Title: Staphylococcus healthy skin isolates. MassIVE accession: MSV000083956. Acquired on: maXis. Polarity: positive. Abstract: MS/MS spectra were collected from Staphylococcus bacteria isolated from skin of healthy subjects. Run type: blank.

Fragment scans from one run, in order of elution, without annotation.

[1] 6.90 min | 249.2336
strong (>30%): 249.233
medium (5-30%): 175.977

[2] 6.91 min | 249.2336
strong (>30%): 249.237 249.181
medium (5-30%): 249.106 249.156 249.059

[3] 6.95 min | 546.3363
strong (>30%): 487.290 375.179 263.046 319.096 432.238 431.239
medium (5-30%): 488.290 320.111 376.173 487.205

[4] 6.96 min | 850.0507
strong (>30%): 808.011
medium (5-30%): 850.046 675.989 528.003 245.936 487.292 543.954 809.015 307.216 507.274

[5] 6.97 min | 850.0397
strong (>30%): 808.004
medium (5-30%): 676.974 431.944 655.955 229.223 337.971 807.847 236.942 248.914 346.975

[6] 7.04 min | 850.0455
strong (>30%): 807.998
medium (5-30%): 808.994 317.957 299.912 543.992 808.927 164.957 227.932 596.028 214.920

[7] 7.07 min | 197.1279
strong (>30%): 197.125
medium (5-30%): 82.948 179.049
weak (<5%): 177.069 191.985

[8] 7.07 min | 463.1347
strong (>30%): 299.058 223.066 225.040 224.065 371.105 297.075
medium (5-30%): 167.061 281.052 355.067 299.096

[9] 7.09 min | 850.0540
strong (>30%): 808.003 807.966 809.005
medium (5-30%): 675.999 808.960 523.928 503.954 693.978 655.977 178.158

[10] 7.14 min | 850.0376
strong (>30%): 808.009 808.994 675.967
medium (5-30%): 200.164 310.189 174.001 156.986 519.183 521.768 807.872

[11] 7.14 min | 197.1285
strong (>30%): 169.140

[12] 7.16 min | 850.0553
strong (>30%): 807.994 850.058 519.252
medium (5-30%): 809.997 519.192 328.198 344.943 175.002 808.983 543.968

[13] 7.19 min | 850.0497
strong (>30%): 807.991
medium (5-30%): 809.022 563.986 850.040 675.993 809.964 523.953 247.934 420.970 271.935

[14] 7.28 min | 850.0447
strong (>30%): 807.997
medium (5-30%): 675.987 850.055 809.006 563.953 807.923 339.943 299.906 340.908 482.980

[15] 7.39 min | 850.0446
strong (>30%): 808.004
medium (5-30%): 808.999 675.950 245.905 810.442 319.928 337.951 107.965 211.142 500.988

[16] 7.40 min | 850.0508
strong (>30%): 808.000 850.047
medium (5-30%): 809.013 675.973 655.926 631.371 341.927 523.948 319.943 543.926

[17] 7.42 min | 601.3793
strong (>30%): 267.122 323.183 471.235 433.179
medium (5-30%): 527.304 545.323 163.114 489.243 323.145 324.187

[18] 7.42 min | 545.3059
strong (>30%): 267.118 163.111 433.190 323.184
medium (5-30%): 445.239 415.103 472.221 435.202 149.060 319.115

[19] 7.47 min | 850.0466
strong (>30%): 807.994 227.928
medium (5-30%): 675.955 808.072 809.000 379.260 319.906 353.267 359.879 379.133

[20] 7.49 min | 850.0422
strong (>30%): 808.006 675.985 850.055
medium (5-30%): 807.855 809.001 457.337 348.977 246.909 431.955 416.091

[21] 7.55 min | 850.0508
strong (>30%): 807.997 850.056 809.002
medium (5-30%): 808.056 319.927 675.979 563.969 807.322 299.049 409.949

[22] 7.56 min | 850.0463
strong (>30%): 808.003
medium (5-30%): 809.029 675.984 236.956 675.951 368.991 451.278 237.987 695.000 198.977

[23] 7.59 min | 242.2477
strong (>30%): 242.248
medium (5-30%): 242.285
weak (<5%): 242.364

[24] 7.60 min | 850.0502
strong (>30%): 808.010 809.011 850.051 543.984 563.956
medium (5-30%): 675.991 198.973 190.837 350.033 411.953

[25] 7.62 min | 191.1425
strong (>30%): 93.065 173.123

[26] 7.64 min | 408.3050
strong (>30%): 250.178 236.160 266.170
medium (5-30%): 251.181 362.304 237.165 221.176 81.018 408.308 406.294

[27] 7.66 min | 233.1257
strong (>30%): 233.125
medium (5-30%): 80.947

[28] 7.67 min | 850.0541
strong (>30%): 807.999
medium (5-30%): 808.975 675.987 635.956 339.936 411.950 675.931 472.944 809.021 276.970

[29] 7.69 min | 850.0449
strong (>30%): 808.008 809.003 850.041
medium (5-30%): 353.265 471.950 675.981 246.916 565.510 256.139 431.872

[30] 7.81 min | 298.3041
strong (>30%): 256.262 257.253 239.244 240.235 265.226 239.218
medium (5-30%): 183.024

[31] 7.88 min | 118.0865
strong (>30%): 118.087
medium (5-30%): 96.013

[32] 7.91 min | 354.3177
strong (>30%): 354.321 331.310 332.303
medium (5-30%): 99.065 149.089 147.075 219.185 187.099 117.067 230.149

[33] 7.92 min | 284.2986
strong (>30%): 282.289 282.138

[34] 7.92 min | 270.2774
strong (>30%): 270.281
medium (5-30%): 270.250 269.262
weak (<5%): 270.371

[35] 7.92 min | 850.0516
strong (>30%): 808.001 850.049
medium (5-30%): 808.984 372.110 675.971 322.241 381.290 249.903 268.859 544.944

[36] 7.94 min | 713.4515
strong (>30%): 323.147 379.213 259.168 545.267 527.260
medium (5-30%): 380.216 601.333 489.215 260.173 163.108

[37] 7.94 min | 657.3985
strong (>30%): 323.154 379.213 489.219 471.208 259.168 217.104
medium (5-30%): 380.218 546.281 379.174 219.168

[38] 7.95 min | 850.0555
strong (>30%): 808.008 850.051
medium (5-30%): 808.970 809.019 563.968 244.124 304.905 807.760 583.969 299.920

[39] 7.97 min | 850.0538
strong (>30%): 807.998 850.056
medium (5-30%): 491.311 807.891 809.013 675.968 300.199 675.930 491.346 544.009

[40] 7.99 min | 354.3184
strong (>30%): 331.303 123.116
medium (5-30%): 333.275 332.304 131.059 341.060 279.125 209.150 261.237 277.130

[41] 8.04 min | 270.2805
strong (>30%): 270.280
weak (<5%): 211.144

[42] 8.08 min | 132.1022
strong (>30%): 132.104 86.100
medium (5-30%): 87.101

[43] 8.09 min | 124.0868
strong (>30%): 124.086
medium (5-30%): 115.971

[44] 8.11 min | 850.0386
strong (>30%): 808.000
medium (5-30%): 675.991 809.012 101.071 807.818 471.807 232.894 678.485 738.352 494.953

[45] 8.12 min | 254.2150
strong (>30%): 111.052 121.096 109.098 219.175 220.174 210.186 168.142

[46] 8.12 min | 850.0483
strong (>30%): 807.990 850.045
medium (5-30%): 808.943 675.970 319.931 357.950 655.981 563.952 599.801 248.909

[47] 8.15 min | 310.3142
strong (>30%): 310.312
weak (<5%): 249.089 111.117 254.869 128.105 255.063 255.880 142.949 112.065 247.142

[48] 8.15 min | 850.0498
strong (>30%): 808.004 850.039 675.984 808.998
medium (5-30%): 227.922 563.964 299.925 564.004 693.998 496.220

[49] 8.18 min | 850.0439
strong (>30%): 808.004 850.049
medium (5-30%): 227.929 808.987 563.982 500.991 319.943 228.896 471.957 807.872

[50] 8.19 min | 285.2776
strong (>30%): 285.274
medium (5-30%): 95.090 113.138 89.058 97.062 206.192 103.077 149.136 191.180 117.088

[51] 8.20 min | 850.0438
strong (>30%): 808.001 850.050 808.972 809.005
medium (5-30%): 254.979 250.903 807.873 320.959 227.183 808.913

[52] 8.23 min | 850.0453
strong (>30%): 808.002 850.049
medium (5-30%): 809.007 675.983 675.932 451.964 810.048 411.942 583.982 435.858

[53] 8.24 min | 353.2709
strong (>30%): 331.304
medium (5-30%): 291.309 331.263 193.185 95.085 99.057 285.003 331.222 132.079 318.239

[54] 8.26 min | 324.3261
strong (>30%): 285.281 285.254 149.119 109.104 174.858 267.247 220.141 208.896 279.900 211.207

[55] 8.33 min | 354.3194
strong (>30%): 354.320 352.357 331.303
medium (5-30%): 332.303 313.251 139.083 101.040 191.153 234.209 111.120

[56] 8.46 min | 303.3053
strong (>30%): 125.141 241.149 135.112

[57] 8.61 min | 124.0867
strong (>30%): 124.087
medium (5-30%): 96.081

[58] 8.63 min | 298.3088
strong (>30%): 196.001 151.104 251.869

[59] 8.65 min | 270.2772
strong (>30%): 270.280
medium (5-30%): 93.069

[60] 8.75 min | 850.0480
strong (>30%): 807.992 850.060
medium (5-30%): 808.989 227.931 299.921 523.966 319.908 388.970 176.999 676.989

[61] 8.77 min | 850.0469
strong (>30%): 807.997 850.052
medium (5-30%): 809.004 675.953 675.994 655.972 807.886 808.958 431.945 359.943

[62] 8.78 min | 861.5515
strong (>30%): 415.176 527.299 471.238 749.428 693.362
medium (5-30%): 163.111 416.176 750.431 694.357 528.305

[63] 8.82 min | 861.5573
strong (>30%): 259.172 415.173 471.222 527.297 260.172 749.452
medium (5-30%): 205.122 694.366 693.321 219.172

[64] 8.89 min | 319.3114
strong (>30%): 319.311
medium (5-30%): 94.074 178.142 297.225 317.124

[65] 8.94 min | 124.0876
strong (>30%): 124.086
medium (5-30%): 106.073

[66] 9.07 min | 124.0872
strong (>30%): 124.088
medium (5-30%): 84.035

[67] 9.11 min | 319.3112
strong (>30%): 319.314
weak (<5%): 317.116

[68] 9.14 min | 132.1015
strong (>30%): 132.101
medium (5-30%): 123.929

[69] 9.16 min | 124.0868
strong (>30%): 124.086
medium (5-30%): 123.961
weak (<5%): 124.559 124.343

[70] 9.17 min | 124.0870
strong (>30%): 124.087
medium (5-30%): 123.092
weak (<5%): 124.052 123.966

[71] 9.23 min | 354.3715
strong (>30%): 354.373
medium (5-30%): 352.375 188.909 284.293 335.278

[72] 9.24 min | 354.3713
strong (>30%): 354.370
medium (5-30%): 268.231 179.169 331.302 226.219 321.269 352.288 297.041

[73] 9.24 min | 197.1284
strong (>30%): 197.128
medium (5-30%): 169.134

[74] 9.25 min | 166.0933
strong (>30%): 166.096 166.072 165.112
medium (5-30%): 165.071 165.090 165.142

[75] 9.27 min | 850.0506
strong (>30%): 807.997
medium (5-30%): 808.999 543.964 563.990 233.172 635.980 451.957 675.957 807.880 675.918

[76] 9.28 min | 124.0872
strong (>30%): 124.088
medium (5-30%): 124.066 124.527 123.966
weak (<5%): 124.229

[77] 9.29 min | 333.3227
strong (>30%): 333.327
medium (5-30%): 161.101 168.161 297.260 272.232

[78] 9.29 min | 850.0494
strong (>30%): 807.999 850.050
medium (5-30%): 809.008 807.902 655.977 675.956 356.061 256.961 233.176 371.068

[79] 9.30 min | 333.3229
strong (>30%): 333.323
medium (5-30%): 167.100 262.252 313.218
weak (<5%): 318.293

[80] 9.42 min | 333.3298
strong (>30%): 331.155 331.231 328.949

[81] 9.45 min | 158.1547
strong (>30%): 158.154
medium (5-30%): 102.088

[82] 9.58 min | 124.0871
strong (>30%): 124.087
medium (5-30%): 124.527
weak (<5%): 124.586

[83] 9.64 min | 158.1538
strong (>30%): 158.150
medium (5-30%): 135.974
weak (<5%): 118.779

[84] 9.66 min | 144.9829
strong (>30%): 121.964 144.986 118.965
weak (<5%): 134.778

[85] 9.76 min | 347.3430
strong (>30%): 347.339
weak (<5%): 271.174 201.962 343.416

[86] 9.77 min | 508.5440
strong (>30%): 508.539
medium (5-30%): 265.191 282.235 248.202 215.182 149.123 299.311 284.299 447.387 226.214

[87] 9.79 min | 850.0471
strong (>30%): 807.996 850.048
medium (5-30%): 809.000 675.984 807.864 194.007 563.968 693.990 807.804 232.926

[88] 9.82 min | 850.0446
strong (>30%): 808.003 850.055
medium (5-30%): 809.008 807.901 675.967 359.947 810.009 655.951
weak (<5%): 271.924 221.946

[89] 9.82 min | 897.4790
strong (>30%): 619.284 563.229 163.110 675.345 564.228 729.306 620.297 565.234 730.289
medium (5-30%): 219.189

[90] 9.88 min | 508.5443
strong (>30%): 508.544
medium (5-30%): 399.379 95.088 506.338 142.015 368.386 183.211 272.259 284.302 256.244

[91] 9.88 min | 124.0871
strong (>30%): 124.085
medium (5-30%): 83.053

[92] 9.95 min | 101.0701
strong (>30%): 101.069
medium (5-30%): 91.956 98.002

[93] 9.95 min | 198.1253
strong (>30%): 198.124 91.054
medium (5-30%): 179.996 181.103 92.058 148.087 160.027

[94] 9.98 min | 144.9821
strong (>30%): 121.966 144.981 134.967 117.981 114.956 118.965
medium (5-30%): 117.961 116.950 116.975 132.967
